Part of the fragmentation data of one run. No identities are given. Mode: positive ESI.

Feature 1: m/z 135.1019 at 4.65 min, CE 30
52.8632 100
72.2869 86
94.9213 96

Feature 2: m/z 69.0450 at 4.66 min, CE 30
69.0449 100

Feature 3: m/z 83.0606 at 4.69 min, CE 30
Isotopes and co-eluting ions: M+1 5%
56.0500 2
83.0606 100

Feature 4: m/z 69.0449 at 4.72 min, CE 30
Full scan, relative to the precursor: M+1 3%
69.0449 100

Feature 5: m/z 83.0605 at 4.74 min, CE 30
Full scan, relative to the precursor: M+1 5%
56.0499 3
83.0605 100

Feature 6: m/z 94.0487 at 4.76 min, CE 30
53.0390 70
67.0545 100
79.0419 74

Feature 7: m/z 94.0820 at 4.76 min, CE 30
53.0391 85
67.0544 100
79.0418 97

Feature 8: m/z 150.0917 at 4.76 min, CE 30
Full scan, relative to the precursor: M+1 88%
91.0695 1
108.0809 3
133.0763 8
150.0917 100

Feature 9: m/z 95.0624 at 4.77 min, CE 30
54.0423 74
68.0577 100
80.0452 82

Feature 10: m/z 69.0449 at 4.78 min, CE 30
69.0450 100

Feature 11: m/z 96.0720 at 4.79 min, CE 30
96.0449 6
96.0657 13
96.0720 100

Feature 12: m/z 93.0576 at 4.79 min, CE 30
65.0389 1
66.0467 9
67.0420 5
93.0576 100

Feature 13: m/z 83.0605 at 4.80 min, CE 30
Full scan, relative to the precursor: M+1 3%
56.0499 2
83.0605 100

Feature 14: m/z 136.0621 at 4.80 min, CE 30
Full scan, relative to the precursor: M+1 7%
119.0353 1
136.0622 100

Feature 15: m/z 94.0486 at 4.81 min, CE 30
53.0390 75
67.0544 100
79.0418 71

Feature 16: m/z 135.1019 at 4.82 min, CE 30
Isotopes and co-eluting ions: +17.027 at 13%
69.6290 100

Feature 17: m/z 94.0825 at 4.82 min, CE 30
53.0391 81
67.0546 100
79.0419 85

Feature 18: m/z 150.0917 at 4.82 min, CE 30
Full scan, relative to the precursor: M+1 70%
91.0691 1
150.0917 100

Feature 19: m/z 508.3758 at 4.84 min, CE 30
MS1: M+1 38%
59.0607 100

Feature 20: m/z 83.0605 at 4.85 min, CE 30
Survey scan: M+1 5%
56.0499 2
83.0605 100

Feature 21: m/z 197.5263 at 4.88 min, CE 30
55.0547 40
57.0702 45
69.0700 60
81.0700 42
83.0857 100
95.0856 55
97.1016 68
100.0757 37
107.0856 26
114.0915 25

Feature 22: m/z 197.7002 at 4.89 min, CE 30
69.0701 62
83.0858 100

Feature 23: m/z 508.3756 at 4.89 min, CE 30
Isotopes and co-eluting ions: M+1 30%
59.0607 100

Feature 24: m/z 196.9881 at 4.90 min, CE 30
82.0734 92
155.0863 100

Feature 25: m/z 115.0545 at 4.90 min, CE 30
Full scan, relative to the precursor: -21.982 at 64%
62.8677 3
115.0546 100

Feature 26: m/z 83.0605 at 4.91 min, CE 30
56.0499 2
83.0605 100

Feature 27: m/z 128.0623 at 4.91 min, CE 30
86.0957 2
100.1032 2
128.0623 100

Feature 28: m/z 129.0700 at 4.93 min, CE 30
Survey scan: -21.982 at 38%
94.0469 8
129.0706 100

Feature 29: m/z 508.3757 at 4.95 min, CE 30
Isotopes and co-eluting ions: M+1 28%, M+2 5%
59.0607 100

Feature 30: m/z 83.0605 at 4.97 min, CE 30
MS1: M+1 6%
56.0499 2
83.0605 100

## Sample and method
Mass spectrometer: Thermo Q Exactive Plus Orbitrap
Method: HILIC, positive mode
Run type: pooled QC
Run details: material: Jejunum
Study: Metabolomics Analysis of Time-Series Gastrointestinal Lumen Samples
